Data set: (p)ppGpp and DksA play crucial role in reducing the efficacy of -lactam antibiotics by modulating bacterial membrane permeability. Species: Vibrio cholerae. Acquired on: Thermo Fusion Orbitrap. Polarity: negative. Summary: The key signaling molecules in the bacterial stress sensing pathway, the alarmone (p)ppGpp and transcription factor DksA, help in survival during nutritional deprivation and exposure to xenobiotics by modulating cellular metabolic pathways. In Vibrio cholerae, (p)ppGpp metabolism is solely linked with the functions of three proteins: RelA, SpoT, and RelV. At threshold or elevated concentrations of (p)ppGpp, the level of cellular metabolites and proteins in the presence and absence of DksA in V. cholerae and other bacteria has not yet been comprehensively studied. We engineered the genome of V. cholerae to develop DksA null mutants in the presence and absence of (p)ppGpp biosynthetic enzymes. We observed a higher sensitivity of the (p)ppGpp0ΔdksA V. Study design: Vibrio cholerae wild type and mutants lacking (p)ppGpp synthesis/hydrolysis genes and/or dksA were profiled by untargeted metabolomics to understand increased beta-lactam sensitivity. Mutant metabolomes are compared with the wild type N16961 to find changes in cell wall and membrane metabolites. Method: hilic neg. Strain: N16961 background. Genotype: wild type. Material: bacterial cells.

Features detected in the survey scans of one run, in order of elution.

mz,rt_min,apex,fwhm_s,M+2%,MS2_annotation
369.0109,5.99,3.4e5,11,14,
315.0812,5.99,1.6e5,11,-,
353.0370,5.99,1.1e5,11,6,
554.0202,5.99,1.0e5,7,16,
184.0017,5.99,1.0e5,12,-,
678.0958,5.99,8.7e4,7,-,
516.0642,5.99,7.8e4,7,-,
281.9789,5.99,7.5e4,16,-,
267.0182,5.99,5.8e4,7,-,
229.0355,5.99,5.7e4,9,-,C9H9O7-
538.0462,5.99,5.3e4,7,-,
247.0461,5.99,4.8e4,9,-,
146.0458,6.02,1.5e7,12,1,C5H8NO4-
133.0141,6.02,8.5e6,14,1,C4H5O5-
128.0352,6.02,1.7e6,12,-,
115.0035,6.02,1.0e6,14,1,C4H3O4-
102.0559,6.02,7.9e5,12,-,
558.0645,6.02,7.8e5,9,4,C15H22N5O14P2-
338.5442,6.02,1.9e5,7,-,
71.0137,6.02,8.6e4,14,-,
596.0207,6.02,6.4e4,11,-,
743.0740,6.02,6.1e4,7,-,
293.0993,6.02,5.7e4,12,-,
147.0427,6.02,5.6e4,12,-,
717.2954,6.02,5.4e4,9,-,
606.0746,6.05,4.0e5,9,5,
260.0778,6.05,5.1e4,7,-,
233.0304,6.05,4.9e4,9,-,
88.0402,6.08,2.6e5,9,-,
96.9599,6.08,1.6e5,11,-,
281.9693,6.08,7.8e4,9,-,
565.0479,6.11,2.0e5,9,4,Uridine diphosphate glucose; C15H24N2O17P2 [M-H]-
98.0246,6.11,1.1e5,16,-,
129.0385,6.11,8.9e4,12,-,
132.0301,6.11,7.7e4,14,-,C4H7NO4 [M-H]-
244.0230,6.11,6.9e4,12,-,
318.0597,6.11,6.5e4,11,-,C8H17NO10P-
173.0567,6.11,5.0e4,12,-,
118.0508,6.14,3.6e5,11,-,C4H8NO3-
233.0780,6.14,2.0e5,9,-,
488.1623,6.14,1.2e5,7,-,
247.0937,6.14,8.9e4,12,-,C9H15N2O6-
101.0242,6.14,6.3e4,18,-,
343.0501,6.14,5.4e4,7,-,
595.6637,6.17,4.7e5,7,-,
289.1043,6.17,2.4e5,7,-,C11H17N2O7-
341.1091,6.17,1.6e5,7,-,
160.0614,6.17,1.4e5,11,-,
168.9907,6.17,1.3e5,14,-,C3H6O6P-
401.1302,6.17,1.3e5,7,-,
275.0887,6.17,8.2e4,9,-,C10H15N2O7-
618.0859,6.17,6.9e4,9,-,C17H26N5O16P2-
330.0611,6.17,6.5e4,12,-,
346.0560,6.20,1.5e6,16,1,
171.0063,6.20,1.0e6,16,1,C3H8O6P-
323.0287,6.20,5.3e5,14,2,
444.0329,6.20,6.9e4,14,-,
535.0847,6.20,5.1e4,7,-,
229.0120,6.23,2.2e5,16,-,
217.0830,6.23,7.9e4,11,-,C8H13N2O5-
74.0246,6.23,7.6e4,12,-,
482.1023,6.23,6.9e4,9,-,
524.6265,6.23,5.8e4,7,-,
201.0881,6.23,5.2e4,11,-,
245.1144,6.26,1.5e5,9,-,
300.0492,6.26,1.3e5,14,-,
227.1038,6.26,6.3e4,9,-,
138.9800,6.26,5.3e4,14,-,
165.0192,6.26,5.2e4,51,-,
145.0617,6.28,1.9e5,9,-,C5H9N2O3-
332.9553,6.28,6.5e4,11,-,
259.0226,6.31,2.0e6,12,2,
322.0448,6.31,2.6e5,12,-,
426.0224,6.31,7.2e4,27,-,
394.9554,6.31,6.3e4,11,-,
362.0509,6.34,3.2e5,12,-,
131.0461,6.34,2.1e5,9,-,
356.9996,6.34,2.0e5,11,3,C6H15O13P2-
341.1091,6.34,1.8e5,9,-,
377.0858,6.34,1.6e5,12,36,
187.1088,6.34,1.0e5,7,-,
154.9750,6.34,9.4e4,16,-,
104.0351,6.34,7.8e4,9,-,
161.0454,6.34,7.8e4,9,-,
101.0242,6.34,6.1e4,44,-,
338.9889,6.34,5.6e4,32,-,C6H13O12P2-
305.0689,6.34,5.5e4,7,-,
611.1451,6.34,5.5e4,7,-,
191.0197,6.37,4.5e5,9,-,Citric acid; C6H8O7 [M-H]-
176.9359,6.37,9.2e4,11,-,
439.0860,6.37,8.6e4,7,-,C12H24O15P-
96.9695,6.40,1.4e6,18,-,H2O4P-
214.0486,6.40,3.0e5,7,-,C5H13NO6P-
194.9466,6.40,2.6e5,14,-,
78.9589,6.40,2.3e5,16,-,
401.1302,6.40,1.3e5,11,-,
232.9025,6.40,1.1e5,14,-,
330.8796,6.40,1.0e5,14,-,
134.8945,6.40,8.8e4,73,-,
368.8354,6.40,6.2e4,16,-,
460.2052,6.43,1.1e5,9,-,C18H30N5O9-
121.0293,6.43,7.2e4,64,-,
174.0883,6.43,6.5e4,9,-,C6H12N3O3-
170.9021,6.49,9.0e4,20,-,
306.8352,6.49,5.5e4,23,-,
154.0621,6.52,1.8e5,16,-,C6H8N3O2-
227.0166,6.52,1.1e5,7,-,
225.0195,6.52,1.1e5,7,-,
129.9943,6.52,6.9e4,7,-,
108.9018,6.55,1.1e5,35,-,
110.8988,6.55,7.0e4,35,-,
132.9462,6.58,1.3e5,21,-,
116.9723,6.58,5.6e4,11,-,
250.1329,6.61,5.8e4,7,-,
134.0471,6.67,5.7e4,25,-,C5H4N5-
563.1832,6.70,1.6e5,9,-,
503.1621,6.70,1.5e5,9,-,
539.1388,6.70,6.6e4,9,-,
98.9667,6.79,6.0e4,55,-,
235.0759,6.85,9.2e4,9,-,
116.9723,6.85,6.7e4,25,-,
122.0246,6.85,5.3e4,94,-,
665.2151,6.93,2.3e5,7,8,
189.0880,6.93,1.4e5,7,-,C7H13N2O4-
725.2364,6.93,6.1e4,7,-,
827.2682,7.05,5.6e4,7,-,
134.0471,7.08,4.8e4,12,-,C5H4N5-
252.8926,7.11,5.0e4,12,-,
156.9908,7.17,2.0e7,11,7,
142.9751,7.17,2.5e6,9,7,
352.9451,7.17,1.3e6,7,20,
254.9680,7.17,1.0e6,9,14,
310.9345,7.17,5.3e5,9,21,
450.9221,7.17,4.2e5,7,28,
408.9115,7.17,3.9e5,9,28,
338.9294,7.17,3.0e5,7,21,
294.9032,7.17,2.4e5,12,21,
506.8885,7.17,1.9e5,9,-,
392.8802,7.17,1.9e5,11,27,
240.9523,7.17,1.5e5,9,16,
132.9463,7.17,1.5e5,32,-,
548.8992,7.17,1.3e5,7,-,
490.8573,7.17,1.2e5,9,32,
588.8344,7.17,1.2e5,9,34,
436.9065,7.17,1.1e5,7,-,
128.9594,7.17,1.1e5,9,-,
394.8958,7.17,1.0e5,9,-,
296.9188,7.17,1.0e5,9,-,
686.8115,7.17,8.0e4,9,53,
508.8864,7.17,7.1e4,9,-,
158.9699,7.17,6.2e4,16,-,
492.8727,7.17,5.5e4,9,37,
134.0471,7.20,6.2e4,12,-,C5H4N5-
336.9711,7.23,5.7e4,11,-,
238.9940,7.26,1.7e5,9,-,
262.9554,7.26,6.6e4,7,-,
278.9293,7.26,6.3e4,5,-,
294.9605,7.26,5.7e4,7,-,
278.9866,7.29,9.1e4,7,-,
172.9578,7.29,5.0e4,5,-,
124.0014,7.32,1.2e5,7,-,
166.9836,7.32,9.3e4,9,-,
119.0168,7.32,6.9e4,9,-,
116.9723,7.35,3.3e5,21,-,
112.9855,7.35,2.3e5,14,-,
328.9844,7.35,1.6e5,14,-,
246.9813,7.35,1.5e5,16,-,
141.0007,7.35,9.3e4,9,-,
680.9584,7.35,7.2e4,12,-,
179.0381,7.35,6.2e4,9,-,
450.9801,7.35,5.2e4,12,-,
141.0344,7.35,5.0e4,12,-,
127.0011,7.38,7.3e6,12,1,
345.0157,7.38,1.6e6,12,2,
492.9906,7.38,6.1e5,9,3,
410.9875,7.38,5.4e5,12,3,
181.0094,7.38,3.4e5,14,-,
276.9919,7.38,2.1e5,11,-,
140.9959,7.38,2.1e5,11,-,
358.9951,7.38,2.0e5,9,65,
248.9970,7.38,1.9e5,12,-,
413.0032,7.38,1.5e5,11,-,
560.9780,7.38,1.5e5,11,-,
141.0324,7.38,1.4e5,11,-,
362.9819,7.38,1.4e5,11,33,
478.9749,7.38,1.4e5,11,-,
118.9694,7.38,1.3e5,21,-,
141.0362,7.38,1.2e5,11,-,
523.0013,7.38,1.2e5,9,-,
724.9843,7.38,1.2e5,9,-,
495.0062,7.38,1.2e5,11,-,
396.9718,7.38,1.0e5,12,-,
614.9863,7.38,8.4e4,11,-,
696.9893,7.38,8.0e4,9,-,
532.9832,7.38,7.9e4,12,-,
605.0044,7.38,7.7e4,9,-,
668.9774,7.38,7.2e4,9,-,
649.9895,7.38,5.7e4,7,-,
586.9745,7.38,5.1e4,11,-,
140.5720,7.38,5.1e4,12,-,
194.9887,7.38,4.9e4,12,-,
141.0168,7.41,7.1e7,12,1,
305.0232,7.41,1.8e7,9,2,
387.0263,7.41,1.3e7,9,2,
223.0201,7.41,1.1e7,12,1,
469.0293,7.41,6.9e6,9,3,
551.0324,7.41,4.3e6,9,3,
291.0076,7.41,2.8e6,9,2,
373.0106,7.41,2.4e6,9,2,
633.0355,7.41,2.3e6,7,5,
455.0137,7.41,1.4e6,9,3,
263.0127,7.41,1.3e6,12,1,
715.0387,7.41,1.3e6,7,-,
209.0044,7.41,1.2e6,12,1,
537.0168,7.41,8.7e5,9,-,
427.0188,7.41,8.0e5,9,-,
574.9937,7.41,7.3e5,9,3,
656.9969,7.41,6.1e5,9,4,
619.0200,7.41,5.6e5,9,-,
509.0218,7.41,5.4e5,9,4,
739.0001,7.41,4.5e5,9,-,
797.0422,7.41,4.1e5,7,-,
701.0232,7.41,3.3e5,9,-,
821.0034,7.41,3.1e5,9,-,
567.0064,7.41,3.0e5,7,-,
331.0001,7.41,2.3e5,12,-,
903.0068,7.41,2.3e5,7,-,
649.0097,7.41,2.1e5,7,-,
591.0251,7.41,1.7e5,9,-,
642.9813,7.41,1.5e5,9,-,
440.9981,7.41,1.4e5,9,-,
280.9788,7.41,1.3e5,12,38,
985.0098,7.41,1.3e5,7,-,
783.0265,7.41,1.3e5,7,-,
731.0131,7.41,1.2e5,7,-,
444.9848,7.41,1.0e5,9,-,
926.9679,7.41,9.1e4,9,-,
697.9984,7.41,8.9e4,7,-,
844.9647,7.41,8.4e4,9,-,
806.9880,7.41,7.7e4,9,-,
627.9762,7.41,7.7e4,9,-,
615.9957,7.41,7.6e4,7,-,
634.9938,7.41,7.4e4,7,-,
526.9878,7.41,7.4e4,9,-,
762.9612,7.41,7.2e4,9,-,
778.9927,7.41,7.0e4,9,-,
690.9919,7.41,6.5e4,9,-,
780.0012,7.41,6.4e4,5,-,
709.9796,7.41,6.4e4,9,-,
888.9910,7.41,6.3e4,9,-,
608.9898,7.41,6.0e4,9,-,
533.9920,7.41,5.6e4,9,-,
750.9803,7.41,5.5e4,9,-,
141.4637,7.41,5.4e4,11,-,
127.9964,7.41,5.2e4,12,-,
687.0079,7.41,5.1e4,7,-,
403.0002,7.44,5.1e5,11,8,
320.9971,7.44,4.9e5,12,8,
485.0033,7.44,4.2e5,11,5,
99.0062,7.44,3.9e5,18,-,
442.9929,7.44,9.5e4,16,-,
140.9972,7.44,9.4e4,12,-,
388.9845,7.44,9.3e4,12,-,
590.9678,7.44,8.5e4,14,-,
470.9877,7.44,8.1e4,12,-,
672.9712,7.44,8.0e4,12,-,
552.9908,7.44,7.8e4,11,-,
306.9816,7.44,6.2e4,16,-,
524.9960,7.44,5.9e4,9,-,
836.9773,7.44,4.8e4,7,-,
278.9866,7.46,1.0e5,9,-,
508.9646,7.46,6.9e4,16,-,
262.9553,7.52,5.4e4,14,-,
125.0430,7.64,1.9e5,9,-,
89.0242,7.67,5.6e4,21,-,
157.9941,7.76,6.0e4,645,-,
111.0198,7.82,4.9e4,28,-,
133.0141,7.88,6.9e4,83,-,Malic acid; C4H6O5 [M-H]-
89.0242,7.88,6.3e4,14,-,
96.9696,7.91,1.8e5,846,-,H2O4P-
134.0471,7.91,5.0e4,129,-,C5H4N5-
98.9667,8.00,4.8e4,23,-,
134.8945,8.03,5.2e4,37,-,
89.0242,8.05,6.3e4,28,-,
111.0198,8.11,5.7e4,44,-,
134.8945,8.17,5.1e4,11,-,
98.9667,8.26,4.8e4,14,-,
122.0246,8.38,4.9e4,57,-,
134.8945,8.53,5.1e4,43,-,
145.0981,8.56,1.2e5,12,-,
111.0198,8.68,5.8e4,11,-,
111.0198,8.97,5.7e4,62,-,
108.9018,9.09,6.4e4,301,-,
116.9723,9.24,6.2e4,27,-,
122.0246,9.47,5.1e4,51,-,
116.9723,9.59,5.6e4,25,-,
83.0249,9.74,4.8e4,131,-,
116.9723,9.86,5.5e4,41,-,
111.0198,9.95,5.9e4,21,-,
134.8945,10.27,4.8e4,18,-,
98.9667,10.39,5.1e4,237,-,
122.0246,10.56,5.2e4,97,-,
89.0242,10.68,6.0e4,166,-,
116.9723,10.71,5.4e4,101,-,
134.8945,10.80,4.9e4,83,-,
83.0249,11.24,4.7e4,35,-,
101.0242,11.27,5.0e4,83,-,
83.0249,11.66,4.8e4,20,-,
122.0246,11.83,5.1e4,60,-,
115.0399,12.22,5.0e4,57,-,
294.9032,12.25,5.0e4,743,-,
116.9723,12.51,5.2e4,27,-,
111.0198,12.90,6.9e4,168,-,
116.9723,12.90,5.7e4,7,-,
116.9723,13.10,4.9e4,12,-,
83.0249,13.32,6.4e4,100,-,
122.0246,13.32,5.7e4,166,-,
101.0242,13.32,5.7e4,147,-,
75.0086,13.32,5.4e4,112,-,
129.0556,13.32,5.0e4,48,-,
115.0399,13.52,5.1e4,74,-,C5H7O3-
121.0293,13.55,7.0e4,319,-,
116.9723,13.76,4.9e4,9,-,
83.0249,13.99,5.3e4,56,-,
116.9723,14.02,5.3e4,16,-,
129.0555,14.02,4.9e4,19,-,
115.0399,14.11,4.8e4,32,-,
129.0556,14.20,4.8e4,23,-,C6H9O3-
116.9723,14.23,5.1e4,16,-,
116.9723,14.49,5.0e4,16,-,
108.9018,14.61,6.3e4,316,-,
129.0556,14.61,5.0e4,14,-,
89.0242,14.67,6.6e4,271,-,
111.0198,14.82,6.4e4,305,-,
115.0399,14.82,5.6e4,81,-,
75.0086,14.82,5.2e4,48,-,
83.0249,14.93,4.8e4,27,-,
116.9723,15.02,4.8e4,7,-,
129.0556,15.20,4.7e4,62,-,C6H9O3-
75.0086,15.23,5.3e4,16,-,
116.9723,15.43,4.7e4,32,-,
101.0242,15.55,6.1e4,298,-,
122.0246,15.55,5.2e4,46,-,
115.0399,15.67,5.2e4,102,-,
122.0246,15.81,5.8e4,164,-,
129.0556,15.93,5.0e4,11,-,
98.9667,16.17,5.1e4,33,-,
201.0255,16.49,5.1e4,281,-,
116.9723,16.52,5.2e4,25,-,
129.0556,16.99,4.8e4,30,-,
98.0246,17.07,5.0e4,176,-,
217.0031,17.13,1.3e5,635,-,
116.9723,17.25,5.0e4,30,-,
129.0555,17.51,5.0e4,18,-,
98.0246,17.66,5.1e4,14,-,
115.0399,17.66,5.0e4,26,-,
129.0556,18.01,4.7e4,19,-,
98.9667,18.04,5.2e4,12,-,
75.0086,18.16,7.7e4,242,-,
116.9723,18.40,4.9e4,21,-,
115.0399,18.81,5.8e4,103,-,
89.0242,18.96,7.2e4,237,-,
101.0242,18.96,6.3e4,59,-,
129.0556,18.99,5.6e4,84,-,C6H9O3-
98.9667,19.02,5.0e4,18,-,
122.0246,19.05,5.9e4,92,-,
143.0712,19.29,4.8e4,73,-,
297.1531,19.37,2.8e5,9,5,C16H25O3S-
265.1481,19.37,6.9e4,11,-,
311.1689,19.43,8.8e5,9,4,C17H27O3S-
111.0198,19.43,6.1e4,92,-,
325.1845,19.46,8.1e5,11,5,
279.2331,19.46,1.0e5,11,-,
255.2331,19.49,9.3e5,12,2,C16H31O2-
281.2488,19.49,1.8e5,12,-,
339.2001,19.49,1.7e5,11,4,
269.2488,19.49,4.9e4,11,-,
166.9836,19.52,1.4e5,685,-,
227.0049,19.52,1.0e5,644,-,
283.2644,19.55,1.0e6,12,1,
83.0249,19.55,6.6e4,35,-,
106.0409,19.67,5.2e4,18,-,
106.0409,19.76,4.8e4,21,-,
134.8945,19.94,9.3e4,121,-,
98.9667,20.23,5.0e4,168,-,
158.9700,20.26,4.7e4,90,-,
132.9463,20.44,1.5e5,869,-,
135.9208,21.15,5.6e4,48,-,
134.8945,21.35,6.0e4,35,-,
195.8108,21.50,5.6e4,21,-,
195.8108,21.89,8.9e4,53,-,
197.8079,21.92,1.2e5,69,-,
135.9208,21.95,6.2e4,64,-,
199.8050,21.95,6.1e4,73,-,
128.9594,22.21,5.7e4,44,-,
135.9208,22.68,6.4e4,41,-,
157.9941,22.86,5.9e4,284,-,
